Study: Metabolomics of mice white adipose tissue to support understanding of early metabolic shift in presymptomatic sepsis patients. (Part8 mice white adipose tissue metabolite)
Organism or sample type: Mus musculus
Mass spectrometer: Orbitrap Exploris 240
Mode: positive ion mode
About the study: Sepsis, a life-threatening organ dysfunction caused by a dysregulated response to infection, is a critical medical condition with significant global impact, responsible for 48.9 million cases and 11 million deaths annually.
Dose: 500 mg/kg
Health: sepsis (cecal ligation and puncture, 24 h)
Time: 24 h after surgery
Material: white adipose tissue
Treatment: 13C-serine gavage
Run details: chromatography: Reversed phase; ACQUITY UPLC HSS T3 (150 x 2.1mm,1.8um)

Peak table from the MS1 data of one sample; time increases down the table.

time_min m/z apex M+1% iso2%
6.22 490.306 4.2e5 - -
6.22 685.380 3.8e5 - -
6.22 171.114 3.3e5 - -
6.22 478.158 3.1e5 - -
6.22 731.748 3.0e5 - -
6.22 769.856 2.9e5 - -
6.22 479.535 2.6e5 - -
6.22 641.380 2.5e5 - -
6.22 395.225 2.3e5 - -
6.22 529.346 2.3e5 - -
6.22 770.057 2.3e5 - -
6.22 133.086 2.1e5 - -
6.23 300.700 1.1e6 - -
6.23 135.102 7.2e5 - -
6.23 544.968 6.5e5 101 -
6.23 540.315 5.0e5 - -
6.23 550.041 4.8e5 - -
6.23 535.064 4.8e5 - -
6.23 641.546 4.6e5 90 -
6.23 380.198 4.2e5 34 -
6.23 550.184 3.8e5 - -
6.23 534.813 3.8e5 - -
6.23 548.612 3.7e5 - -
6.23 549.986 3.3e5 - -
6.23 73.065 3.1e5 - -
6.23 642.048 2.5e5 - -
6.23 391.237 2.1e5 - -
6.23 549.898 2.1e5 - -
6.23 375.224 2.0e5 - -
6.23 758.446 1.8e5 - -
6.23 768.602 1.7e5 - -
6.23 648.362 1.6e5 - -
6.24 647.398 1.1e6 91 -
6.24 421.777 5.6e5 - -
6.24 731.444 5.2e5 - -
6.24 475.241 5.0e5 - -
6.24 456.268 4.6e5 51 -
6.24 652.872 2.9e5 - -
6.24 646.380 2.8e5 - -
6.24 613.398 2.8e5 - -
6.24 711.704 2.7e5 - -
6.24 550.471 2.7e5 - -
6.24 576.370 2.4e5 80 -
6.24 481.412 2.4e5 - -
6.24 422.746 2.1e5 - -
6.24 643.710 1.9e5 148 -
6.24 867.501 1.7e5 - -
6.24 436.736 1.6e5 - -
6.25 250.681 1.4e6 - -
6.25 725.663 1.3e6 - -
6.25 722.159 1.3e6 - -
6.25 580.732 1.1e6 - -
6.25 290.171 9.6e5 - -
6.25 577.929 8.8e5 - -
6.25 725.413 8.7e5 107 -
6.25 304.187 8.2e5 - -
6.25 312.153 8.0e5 - -
6.25 578.130 7.6e5 - -
6.25 721.908 7.5e5 123 -
6.25 580.932 7.3e5 - -
6.25 324.155 7.0e5 - -
6.25 866.899 6.6e5 - -
6.25 577.728 6.5e5 - -
6.25 876.899 6.2e5 - -
6.25 580.531 5.7e5 - -
6.25 332.182 5.6e5 - -
6.25 866.699 5.5e5 - -
6.25 867.099 5.2e5 - -
6.25 581.133 4.8e5 - -
6.25 444.318 4.7e5 - -
6.25 726.164 4.7e5 - -
6.25 201.123 4.2e5 - -
6.25 877.300 3.7e5 - -
6.25 867.299 3.5e5 - -
6.25 626.381 3.5e5 - -
6.25 326.169 3.4e5 - -
6.25 722.661 3.4e5 - -
6.25 722.585 2.3e5 141 -
6.25 731.086 2.0e5 - -
6.25 147.076 2.0e5 - -
6.25 574.322 1.8e5 - -
6.25 643.879 1.7e5 114 -
6.25 719.908 1.7e5 80 -
6.26 314.208 1.5e6 - -
6.26 473.272 6.5e5 - -
6.26 876.698 6.3e5 - -
6.26 484.759 6.2e5 - -
6.26 343.198 4.8e5 - -
6.26 529.985 4.4e5 - -
6.26 320.150 3.3e5 - -
6.26 520.275 3.3e5 80 -
6.26 581.334 3.1e5 - -
6.26 472.325 3.1e5 - -
6.26 332.218 3.0e5 - -
6.26 260.186 2.9e5 - -
6.26 365.181 2.1e5 - -
6.26 765.407 2.0e5 - -
6.26 759.389 2.0e5 - -
6.26 371.229 1.8e5 - -
6.27 274.176 1.1e6 - -
